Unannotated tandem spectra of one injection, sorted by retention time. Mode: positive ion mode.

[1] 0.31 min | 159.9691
MZ         height
88.935     6
99.088     8
113.970    11
114.930    9
125.955    9
128.941    8
141.000    11
141.958    55
143.191    8
146.962    10
146.993    9
150.957    13
151.936    8
156.961    7
159.968    100

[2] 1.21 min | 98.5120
MZ         height
77.998     48
87.004     100
90.010     62
96.009     63

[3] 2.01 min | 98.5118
MZ         height
89.503     5
98.512     100

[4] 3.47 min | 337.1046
MZ         height
187.960    7
201.124    5
212.987    10
231.159    7
237.112    5
237.868    8
245.932    6
251.042    5
261.050    8
262.892    9
283.950    11
284.964    5
286.934    11
297.330    9
304.984    4
309.168    8
314.143    4
322.001    7
326.930    9
332.993    4
337.106    100

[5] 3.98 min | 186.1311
MZ         height
75.019     17
84.959     13
97.063     17
99.066     17
119.046    8
127.089    27
128.961    11
131.000    14
134.998    10
143.991    11
145.103    53
149.939    9
153.006    22
156.045    17
158.036    14
159.967    15
163.113    100
163.941    21
169.942    11
172.006    16
174.011    22
176.010    9
178.119    12
180.014    12
181.124    10
182.131    8
183.028    10
183.088    14

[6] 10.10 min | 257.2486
MZ         height
80.955     7
85.098     10
87.046     8
89.060     12
98.106     11
117.089    9
139.153    7
185.098    7
191.181    10
195.143    7
201.125    8
214.967    6
221.149    11
222.149    10
246.163    10
247.916    13
253.074    8
257.250    100

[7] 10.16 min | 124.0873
MZ         height
115.965    9
124.087    100

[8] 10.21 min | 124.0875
MZ         height
123.965    14
124.036    44
124.087    100

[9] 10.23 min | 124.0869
MZ         height
122.970    6
123.055    7
123.097    8
124.035    18
124.087    100
124.121    15

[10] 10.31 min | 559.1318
MZ         height
115.962    3
148.959    4
151.020    4
182.111    2
224.064    3
277.918    3
281.042    2
301.070    3
359.022    4
371.167    3
373.118    5
374.043    3
386.822    3
403.283    5
440.193    3
441.944    2
466.897    3
481.925    3
499.859    3
505.106    2
521.802    2
545.972    2
559.133    100

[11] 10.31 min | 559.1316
MZ         height
170.035    1
225.042    1
237.025    1
282.950    1
297.123    1
299.068    2
312.991    1
352.985    1
356.076    2
371.102    2
372.122    2
373.101    2
387.823    1
392.162    1
431.068    1
444.787    1
450.416    1
467.158    1
485.343    1
488.953    2
492.945    1
518.999    1
523.774    1
524.418    1
535.412    1
545.151    1
549.142    1
559.133    100

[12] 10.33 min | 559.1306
MZ         height
140.901    7
298.092    8
301.055    4
347.092    9
359.912    6
515.762    3
521.295    5
556.745    4
559.132    100

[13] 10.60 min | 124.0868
MZ         height
123.091    7
123.891    7
123.970    7
124.038    10
124.084    100

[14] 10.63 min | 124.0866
MZ         height
123.091    13
123.942    4
123.964    7
124.037    15
124.086    100

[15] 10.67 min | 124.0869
MZ         height
122.971    4
124.033    12
124.088    100

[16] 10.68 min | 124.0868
MZ         height
122.962    6
123.086    7
123.963    5
124.036    18
124.085    100

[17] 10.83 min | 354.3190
MZ         height
124.086    9
131.086    12
132.096    6
147.086    8
158.965    6
211.864    7
216.002    6
217.987    9
228.176    11
263.958    8
265.144    11
273.903    8
273.954    8
278.235    11
284.806    7
294.206    8
305.934    8
313.287    19
314.293    11
321.244    8
331.303    63
332.277    7
332.309    17
336.253    11
349.345    8
350.275    10
351.299    8
354.321    100

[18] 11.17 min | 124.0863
MZ         height
123.092    21
123.964    18
124.037    23
124.085    100

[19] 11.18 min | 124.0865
MZ         height
115.964    4
124.086    100

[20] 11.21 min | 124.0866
MZ         height
115.968    4
124.087    100

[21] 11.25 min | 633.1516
MZ         height
185.012    5
223.061    6
223.263    2
224.062    2
225.043    4
270.002    4
294.132    3
299.066    2
300.069    3
340.021    3
356.072    5
359.068    3
367.727    2
371.106    2
373.105    2
390.057    2
447.701    4
506.257    3
568.742    3
584.883    4
585.701    4
633.149    100

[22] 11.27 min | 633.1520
MZ         height
82.940     1
162.911    2
168.036    2
169.050    2
210.008    2
268.867    2
285.025    2
291.939    3
295.799    2
298.906    2
299.038    2
303.143    2
303.226    2
337.162    2
359.037    2
360.752    1
372.096    1
373.096    2
376.279    2
377.358    1
382.845    1
393.257    1
447.122    2
470.041    2
541.095    1
547.691    2
631.329    2
633.151    100

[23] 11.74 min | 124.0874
MZ         height
115.963    5
124.087    100

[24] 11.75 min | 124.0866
MZ         height
123.092    10
123.964    15
124.038    14
124.088    100
124.157    4

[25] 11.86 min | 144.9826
MZ         height
121.966    100
123.965    13
131.960    22
144.983    71

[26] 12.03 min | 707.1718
MZ         height
190.044    1
211.953    1
223.066    1
233.028    1
270.982    1
278.968    1
298.068    1
299.076    1
301.068    1
307.077    1
315.915    3
349.802    1
355.081    1
357.061    1
373.122    2
417.932    1
418.682    1
430.079    1
479.755    1
576.728    1
579.977    1
593.000    1
614.792    1
635.586    2
678.208    1
680.922    1
703.532    2
707.168    100

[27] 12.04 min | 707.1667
MZ         height
162.906    1
178.963    1
200.979    1
223.073    3
248.960    1
267.118    1
309.181    1
355.048    2
355.426    2
357.072    2
371.106    2
372.104    3
373.100    1
382.928    1
389.099    1
402.905    1
429.087    1
434.304    2
447.114    3
449.116    1
464.939    1
519.245    1
673.161    1
682.327    1
692.686    2
704.229    2
705.486    1
707.168    100

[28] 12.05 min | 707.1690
MZ         height
178.062    4
191.903    3
192.996    5
223.068    2
250.968    5
287.005    4
298.087    4
299.069    4
301.041    3
356.929    2
371.107    8
372.099    4
373.101    2
433.899    2
448.113    2
484.706    5
511.718    3
522.137    4
564.006    5
580.598    3
582.706    4
596.703    4
603.991    3
613.702    2
621.966    3
640.011    3
664.541    5
707.166    100

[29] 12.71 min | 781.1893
MZ         height
188.913    2
223.058    2
224.065    2
225.041    4
227.037    2
259.099    2
281.057    2
285.009    4
286.014    2
299.068    3
300.062    4
309.212    2
341.004    2
347.976    2
355.078    4
361.026    2
371.104    5
372.076    4
372.117    3
431.078    3
439.229    2
445.121    4
446.135    2
448.121    2
643.499    2
693.991    2
772.285    2
781.187    100

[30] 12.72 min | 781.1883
MZ         height
151.033    2
170.035    1
209.012    2
252.962    2
286.014    2
297.080    2
299.059    2
301.061    2
310.207    2
355.077    4
356.070    1
371.104    4
372.114    3
373.107    5
374.091    1
375.095    2
429.097    2
431.079    2
447.124    2
449.018    1
505.102    2
521.162    1
560.053    2
603.754    1
644.918    1
766.760    1
779.031    1
781.186    100

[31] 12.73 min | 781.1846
MZ         height
269.994    3
283.052    2
297.078    4
299.062    5
300.057    3
309.821    3
340.919    3
341.268    2
346.996    3
359.045    2
360.031    2
371.099    3
372.100    3
372.771    2
373.104    3
429.090    2
447.080    2
447.119    5
466.230    2
474.824    2
504.104    2
505.084    2
630.343    2
640.957    2
710.507    2
773.087    2
777.525    2
781.185    100

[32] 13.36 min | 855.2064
MZ         height
149.054    5
225.045    8
227.051    5
266.985    3
267.998    5
285.010    17
287.007    3
297.055    4
297.091    7
299.060    9
300.058    11
345.010    3
355.074    13
356.069    8
357.072    8
360.032    3
371.106    12
372.105    12
373.029    4
373.076    4
375.093    5
389.115    3
429.093    7
445.114    4
446.115    6
682.917    4
851.348    3
855.208    100

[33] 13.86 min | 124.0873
MZ         height
121.964    2
124.087    100

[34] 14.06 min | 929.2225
MZ         height
87.971     3
223.061    4
225.048    6
227.044    5
266.999    3
281.053    4
285.046    3
295.896    4
299.060    5
300.071    4
303.063    3
355.063    8
356.072    6
357.057    3
359.027    8
360.029    5
371.098    14
372.095    12
373.109    5
384.740    3
415.052    3
429.089    3
445.128    5
446.126    9
749.061    3
910.635    3
926.261    6
929.223    100

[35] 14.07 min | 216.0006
MZ         height
87.975     36
133.931    6
151.941    9
173.991    100
176.088    9
197.971    14

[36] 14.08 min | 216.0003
MZ         height
80.951     6
87.977     23
88.058     4
88.115     5
90.978     18
133.930    7
153.080    5
158.079    10
159.973    5
170.063    8
173.989    100
174.015    11
174.990    11
176.142    9
194.993    7
216.001    46

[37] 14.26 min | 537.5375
MZ         height
281.295    22
282.281    100
283.283    26
299.311    22
310.314    11
537.540    55

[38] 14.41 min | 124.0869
MZ         height
122.962    2
123.053    2
123.092    17
123.965    27
124.037    19
124.086    100
124.140    1

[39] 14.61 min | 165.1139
MZ         height
83.061     11
98.086     9
124.089    11
125.083    21
148.100    10
149.083    18
165.115    100

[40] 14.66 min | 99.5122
MZ         height
78.996     11
83.997     7
86.942     4
88.003     71
88.999     8
92.958     6
94.945     6
97.008     100
97.136     7
98.005     29

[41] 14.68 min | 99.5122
MZ         height
79.000     9
84.994     6
87.003     5
88.005     87
89.002     19
97.010     100
98.007     31

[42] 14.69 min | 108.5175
MZ         height
85.007     14
85.053     18
87.005     91
88.025     7
94.015     14
96.006     36
97.030     21
98.013     100
98.951     11
100.012    19
106.035    10
107.017    17

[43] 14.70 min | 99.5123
MZ         height
79.990     6
87.003     12
87.882     6
88.004     61
89.001     8
91.988     9
92.985     6
93.999     7
97.010     100
97.028     14
98.008     54

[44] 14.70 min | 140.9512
MZ         height
89.936     8
98.897     6
98.975     11
113.960    5
116.968    7
117.935    5
118.969    5
128.954    10
131.949    6
134.996    7
136.953    6
140.951    100

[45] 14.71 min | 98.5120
MZ         height
78.996     9
79.017     12
86.006     30
87.005     100
88.005     42
89.963     10
96.011     98
97.008     36

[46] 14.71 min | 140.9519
MZ         height
86.940     5
90.947     9
98.972     3
101.951    8
102.946    5
106.942    7
108.958    4
111.948    3
112.980    4
113.966    10
115.944    4
116.978    6
118.944    13
125.958    4
131.957    13
131.975    15
132.952    4
132.964    3
133.945    3
134.994    5
140.952    100

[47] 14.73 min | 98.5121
MZ         height
77.999     12
86.007     15
87.004     100
88.004     20
89.002     6
92.999     5
95.012     10
96.009     51
97.008     36

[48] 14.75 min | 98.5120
MZ         height
87.003     100
88.004     5
90.947     7
92.886     5
96.009     39
97.009     6

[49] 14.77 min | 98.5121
MZ         height
87.003     83
88.026     6
90.952     10
95.012     6
96.009     100
97.008     23

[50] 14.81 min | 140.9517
MZ         height
90.952     17
98.976     17
100.945    5
104.953    6
113.967    11
116.982    5
118.960    7
119.951    8
123.967    9
127.970    7
128.978    7
129.949    5
129.978    9
131.954    13
136.954    10
140.951    100

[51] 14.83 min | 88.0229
MZ         height
77.999     54
82.995     36
86.007     100

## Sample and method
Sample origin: Citrus medica
Mass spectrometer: maXis 4G
Extract: ethanol
Material: leaf
Strain: Citron
Dataset: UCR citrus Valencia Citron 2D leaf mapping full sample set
